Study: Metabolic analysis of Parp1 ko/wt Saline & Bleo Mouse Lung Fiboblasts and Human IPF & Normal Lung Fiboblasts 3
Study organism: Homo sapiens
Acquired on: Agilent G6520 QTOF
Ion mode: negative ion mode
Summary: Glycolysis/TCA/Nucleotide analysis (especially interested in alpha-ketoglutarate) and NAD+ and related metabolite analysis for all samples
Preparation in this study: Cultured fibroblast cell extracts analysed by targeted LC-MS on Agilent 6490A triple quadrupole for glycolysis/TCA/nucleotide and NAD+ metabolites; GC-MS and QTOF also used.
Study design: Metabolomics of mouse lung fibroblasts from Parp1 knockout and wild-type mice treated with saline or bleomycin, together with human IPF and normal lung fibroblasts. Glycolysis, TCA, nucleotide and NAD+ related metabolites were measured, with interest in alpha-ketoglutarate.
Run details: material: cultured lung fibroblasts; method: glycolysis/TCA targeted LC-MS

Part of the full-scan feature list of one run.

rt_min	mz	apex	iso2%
12.51	197.058	6.7e2	-
12.53	60.017	6.7e2	-
12.53	262.935	6.1e2	-
12.55	143.022	1.0e3	-
12.55	253.013	7.6e2	-
12.58	427.015	6.6e2	-
12.58	693.972	5.9e2	-
12.60	171.139	9.8e2	-
12.60	306.025	7.5e2	-
12.60	1008.000	6.5e2	-
12.61	984.010	1.0e3	-
12.63	241.219	1.2e3	-
12.63	143.020	9.7e2	-
12.63	177.035	8.2e2	-
12.63	296.929	7.1e2	-
12.65	171.101	1.0e3	-
12.65	337.235	7.1e2	-
12.66	338.934	7.4e2	-
12.68	263.013	1.2e3	-
12.70	232.926	1.1e3	-
12.71	99.006	8.4e2	-
12.71	939.999	6.4e2	-
12.73	469.024	6.8e2	-
12.73	282.974	6.0e2	-
12.75	280.975	1.6e3	-
12.75	94.924	1.4e3	-
12.75	255.106	6.9e2	-
12.76	304.938	9.5e2	-
12.76	386.939	9.3e2	-
12.76	256.927	6.0e2	-
12.78	121.033	7.9e2	-
12.80	121.031	1.1e3	-
12.81	193.052	9.4e2	-
12.83	320.971	1.0e3	-
12.83	253.214	7.7e2	-
12.83	299.005	7.1e2	-
12.83	192.959	6.5e2	-
12.83	296.927	6.3e2	-
12.85	284.267	1.3e3	-
12.85	340.991	7.1e2	-
12.85	235.177	6.7e2	-
12.86	362.981	8.3e2	-
12.88	984.003	1.0e3	-
12.88	152.883	6.9e2	-
12.90	198.893	1.5e3	-
12.91	241.218	1.3e3	-
12.91	691.970	1.2e3	-
12.93	156.988	7.5e2	-
12.93	94.979	6.4e2	-
12.95	222.935	1.2e3	-
12.95	150.886	7.6e2	-
12.96	254.959	6.1e2	-
12.98	127.001	8.6e2	-
13.00	171.136	9.6e2	-
13.03	198.890	9.6e2	-
13.05	134.896	1.3e3	-
13.05	286.909	7.4e2	-
13.05	199.166	6.9e2	-
13.08	143.106	1.1e3	-
13.08	755.979	1.0e3	-
13.08	263.010	7.6e2	-
13.10	316.808	6.7e2	-
13.10	269.244	6.4e2	-
13.10	272.118	6.0e2	-
13.11	192.957	7.5e2	-
13.13	253.016	6.3e2	-
13.13	258.987	6.1e2	-
13.16	274.130	7.3e2	-
13.16	246.897	6.4e2	-
13.18	222.938	9.1e2	-
13.18	196.055	8.6e2	-
13.18	208.071	7.8e2	-
13.20	198.893	1.0e3	-
13.23	780.027	1.4e3	-
13.23	141.124	1.2e3	-
13.23	238.886	7.6e2	-
13.25	984.001	1.1e3	-
13.26	258.847	9.4e2	-
13.28	208.933	7.9e2	-
13.28	254.959	6.9e2	-
13.31	171.139	7.7e2	-
13.33	273.628	1.4e3	-
13.33	256.852	1.0e3	-
13.33	121.030	8.5e2	-
13.33	152.883	7.7e2	-
13.35	258.986	6.2e2	-
13.36	176.050	9.3e2	-
13.36	200.886	6.7e2	-
13.38	253.216	7.3e2	-
13.43	299.000	8.8e2	-
13.43	263.011	6.1e2	-
13.45	176.045	9.8e2	-
13.46	198.892	9.4e2	-
13.46	200.890	6.2e2	-
13.48	258.847	7.3e2	-
13.49	269.247	8.5e2	-
13.51	241.215	1.5e3	-
13.51	193.049	9.9e2	-
13.53	227.100	9.7e2	-
13.53	271.086	6.1e2	-
13.54	305.023	1.4e3	-
13.58	273.131	7.2e2	-
13.60	129.089	7.7e2	-
13.60	187.097	6.3e2	-
13.61	984.011	1.4e3	-
13.61	203.056	8.9e2	-
13.61	856.980	7.4e2	-
13.61	131.081	6.1e2	-
13.63	305.020	1.5e3	-
13.63	967.999	1.1e3	-
13.63	111.021	8.1e2	-
13.63	156.986	7.2e2	-
13.64	227.100	9.2e2	-
13.64	785.972	6.8e2	-
13.64	1063.020	6.7e2	-
13.64	232.999	6.4e2	-
13.68	193.043	1.2e3	-
13.68	192.954	6.2e2	-
13.69	171.102	7.9e2	-
13.69	581.956	7.8e2	-
13.71	283.066	1.0e3	-
13.73	173.102	1.1e3	-
13.74	116.071	6.8e2	-
13.74	298.990	6.3e2	-
13.74	882.025	6.2e2	-
13.76	325.015	1.0e3	-
13.78	285.099	1.2e3	-
13.79	173.105	8.5e2	-
13.79	269.243	6.0e2	-
13.81	121.031	8.9e2	-
13.81	203.057	7.9e2	-
13.81	256.849	6.8e2	-
13.83	261.057	1.1e3	-
13.84	171.136	1.1e3	-
13.84	288.905	8.8e2	-
13.84	150.885	7.2e2	-
13.86	171.102	1.1e3	-
13.88	121.035	7.2e2	-
13.88	391.014	6.9e2	-
13.88	235.177	6.6e2	-
13.89	983.995	1.1e3	-
13.89	298.999	7.2e2	-
13.89	200.888	5.9e2	-
13.91	334.060	6.4e2	-
13.93	136.894	7.7e2	-
13.94	669.455	6.9e2	-
13.96	1007.989	6.3e2	-
13.96	136.935	6.1e2	-
13.98	487.277	6.9e2	-
13.98	248.043	6.7e2	-
14.01	1080.009	7.4e2	-
14.01	978.976	6.0e2	-
14.03	269.246	6.3e2	-
14.04	288.909	8.8e2	-
14.04	256.851	7.2e2	-
14.06	111.019	1.1e3	-
14.06	129.090	8.4e2	-
14.09	181.010	9.1e2	-
14.11	285.100	1.0e3	-
14.13	984.005	1.2e3	-
14.13	136.890	7.5e2	-
14.16	325.019	8.2e2	-
14.16	233.921	6.3e2	-
14.18	193.051	8.2e2	-
14.18	288.056	8.1e2	-
14.18	197.807	7.3e2	-
14.19	121.030	8.9e2	-
14.21	210.932	1.0e3	-
14.21	325.015	9.3e2	-
14.21	195.049	8.5e2	-
14.21	195.810	7.1e2	-
14.23	210.930	1.0e3	-
14.23	339.028	6.5e2	-
14.23	856.977	6.5e2	-
14.24	288.907	8.4e2	-
14.24	641.422	6.5e2	-
14.24	248.045	6.1e2	-
14.26	288.910	9.9e2	-
14.26	234.925	8.7e2	-
14.26	173.107	6.5e2	-
14.26	235.178	6.4e2	-
14.28	274.051	6.7e2	-
14.28	174.953	6.3e2	-
14.34	339.032	6.5e2	-
14.38	211.969	1.7e3	-
14.38	176.044	8.2e2	-
14.38	248.042	7.1e2	-
14.39	133.032	1.5e3	-
14.39	115.003	1.4e3	-
14.39	261.058	1.3e3	-
14.41	210.928	7.3e2	-
14.44	191.984	9.9e2	-
14.44	88.040	9.8e2	-
14.48	345.027	1.0e3	-
14.48	285.101	7.5e2	-
14.48	195.046	6.4e2	-
14.48	339.027	6.3e2	-
14.53	227.982	1.5e3	-
14.53	323.045	1.0e3	-
14.53	417.005	6.1e2	-
14.58	208.021	6.7e2	-
14.59	722.056	1.2e3	-
14.59	562.033	8.4e2	-
14.61	416.998	7.7e2	-
14.61	578.020	6.2e2	-
14.63	250.029	1.0e3	-
14.63	211.000	8.8e2	-
14.63	978.980	6.3e2	-
14.64	869.091	6.1e2	-
14.66	853.116	1.4e3	-
14.66	576.031	8.3e2	-
14.68	959.523	6.6e2	-
14.69	1042.033	1.6e3	-
14.69	305.021	1.2e3	-
14.69	176.985	1.0e3	-
14.69	581.958	1.0e3	-
14.69	142.021	9.4e2	-
14.69	223.017	9.3e2	-
14.69	171.136	8.9e2	-
14.69	856.978	8.6e2	-
14.69	528.080	8.2e2	-
14.69	1007.998	7.5e2	-
14.69	544.046	6.9e2	-
14.69	887.985	6.7e2	-
14.69	728.994	6.2e2	-
14.69	174.991	6.0e2	-
14.69	693.970	6.0e2	-
14.71	227.983	1.5e3	-
14.71	205.008	1.2e3	-
14.71	338.068	1.1e3	-
14.71	332.055	7.7e2	-
14.76	984.004	1.1e3	-
14.78	121.029	6.7e2	-
14.78	1007.984	6.6e2	-
14.79	143.108	1.0e3	-
14.81	284.266	1.3e3	-
14.81	241.960	1.2e3	-
14.83	193.052	7.4e2	-
14.83	142.018	7.0e2	-
14.83	1010.022	6.9e2	-
14.86	958.514	1.2e3	-
14.86	176.047	6.2e2	-
14.91	143.105	6.3e2	-
14.93	160.061	1.3e3	-
14.93	345.085	6.2e2	-
14.94	959.517	8.4e2	-
14.96	259.128	1.1e3	-
14.96	136.890	6.4e2	-
14.98	285.097	8.8e2	-
14.98	152.938	8.5e2	-
14.98	197.805	8.4e2	-
14.98	311.168	7.1e2	-
15.01	210.930	1.3e3	-
15.01	160.840	7.1e2	-
15.03	248.043	1.1e3	-
15.06	193.050	6.7e2	-
15.06	932.441	6.2e2	-
15.08	959.998	1.6e3	-
15.08	210.933	1.3e3	-
15.08	984.013	1.1e3	-
15.08	299.004	8.2e2	-
15.08	905.459	5.9e2	-
15.09	635.355	6.0e2	-
15.11	197.808	9.4e2	-
15.11	227.202	9.0e2	-
15.11	122.983	6.2e2	-
15.11	288.911	6.0e2	-
15.13	78.959	1.1e3	-
15.13	243.082	9.6e2	-
15.13	92.928	8.1e2	-
15.14	325.019	8.7e2	-
15.16	220.032	1.4e3	-
15.16	904.965	1.3e3	-
15.16	285.100	9.1e2	-
15.16	173.955	6.6e2	-
15.16	932.945	6.1e2	-
15.18	96.969	1.3e3	-
15.18	122.985	9.5e2	-
15.18	513.298	6.2e2	-
15.19	274.054	1.0e3	-
15.19	489.279	6.8e2	-
15.19	244.062	6.7e2	-
15.19	225.986	6.5e2	-
15.21	983.996	1.2e3	-
15.21	205.998	7.4e2	-
15.23	285.097	9.0e2	-
15.23	129.091	6.8e2	-
15.23	472.250	6.4e2	-
15.24	195.809	8.3e2	-
15.24	911.455	7.3e2	-
15.24	174.953	7.3e2	-
15.26	487.283	1.1e3	-
15.26	281.245	8.4e2	-
15.28	339.032	7.1e2	-
15.28	243.080	6.4e2	-
15.29	176.045	7.3e2	-
15.31	1007.996	6.7e2	-
15.33	94.924	8.1e2	-
15.33	288.907	7.6e2	-
15.34	274.051	1.4e3	-
15.38	116.970	1.6e3	-
15.38	581.955	6.2e2	-
15.39	250.978	6.0e2	-
15.41	911.957	7.0e2	-
15.41	269.246	6.2e2	-
15.43	235.176	7.8e2	-
15.44	285.100	7.8e2	-
15.44	199.803	6.7e2	-
15.44	176.983	6.4e2	-
15.44	472.243	5.9e2	-
15.46	339.034	8.3e2	-
15.46	1080.005	6.2e2	-
15.48	227.200	1.0e3	-
15.48	248.042	9.9e2	-
15.48	171.135	9.6e2	-
15.49	261.058	1.7e3	-
15.49	245.114	7.8e2	-
15.49	176.987	7.4e2	-
15.51	325.021	1.2e3	-
15.51	327.016	6.4e2	-
15.51	136.934	6.0e2	-
15.53	174.954	6.0e2	-
15.54	193.055	6.7e2	-
15.56	197.806	1.0e3	-
15.56	208.072	8.0e2	-
15.56	281.246	7.9e2	-
15.56	121.032	7.8e2	-
15.56	160.840	6.3e2	-
15.58	857.972	1.3e3	-
15.58	984.007	1.1e3	-
15.58	982.288	1.1e3	-
15.58	223.020	9.2e2	-
15.58	142.023	6.7e2	-
15.58	882.024	5.9e2	-
15.59	152.939	7.0e2	-
15.59	728.994	6.5e2	-
15.59	989.022	6.0e2	-
15.61	258.918	7.1e2	-
15.61	136.890	6.9e2	-
15.63	233.925	6.0e2	-
15.66	173.958	5.9e2	-
15.68	295.966	6.9e2	-
15.69	1031.022	1.0e3	-
15.69	958.506	7.1e2	-
15.71	199.966	1.3e3	-
15.71	222.013	6.5e2	-
15.73	310.102	1.3e3	-
15.73	185.058	7.6e2	-
15.73	263.050	7.0e2	-
15.73	142.018	6.8e2	-
15.73	203.064	6.7e2	-
15.73	334.074	5.9e2	-
15.74	281.027	1.7e3	-
15.74	318.987	1.0e3	-
15.76	241.058	1.5e3	-
15.76	325.017	1.4e3	-
15.76	213.943	1.1e3	-
15.76	323.074	7.5e2	-
15.76	195.809	7.1e2	-
15.76	235.175	6.7e2	-
15.78	242.079	1.0e3	-
15.81	896.022	9.0e2	-
15.81	132.026	7.4e2	-
15.84	342.069	1.1e3	-
15.86	248.046	7.1e2	-
15.88	253.213	6.6e2	-
15.89	154.027	1.4e3	-
15.89	345.089	7.9e2	-
15.91	288.908	1.2e3	-
15.91	234.923	6.5e2	-
15.94	958.508	9.2e2	-
15.94	192.958	7.2e2	-
15.94	136.890	6.2e2	-
15.94	193.054	6.2e2	-
15.96	968.009	6.6e2	-
15.96	156.987	6.0e2	-
15.98	193.052	7.9e2	-
15.99	258.035	9.9e2	-
16.01	258.039	8.5e2	-
16.01	152.936	6.2e2	-
16.03	223.019	8.4e2	-
16.03	260.024	8.1e2	-
16.03	171.138	7.6e2	-
16.03	239.035	7.3e2	-
16.03	142.017	6.4e2	-
16.04	168.039	9.2e2	-
16.04	339.028	6.2e2	-
16.06	284.264	1.1e3	-
16.06	621.328	7.6e2	-
16.06	882.017	5.9e2	-
16.08	299.002	7.3e2	-
16.08	1010.026	6.6e2	-
16.09	173.957	8.9e2	-
16.09	635.359	6.1e2	-
16.11	261.057	1.5e3	-
16.11	258.920	8.2e2	-
16.11	174.950	7.8e2	-
16.11	116.071	6.6e2	-
16.13	253.215	7.2e2	-
16.13	132.868	6.5e2	-
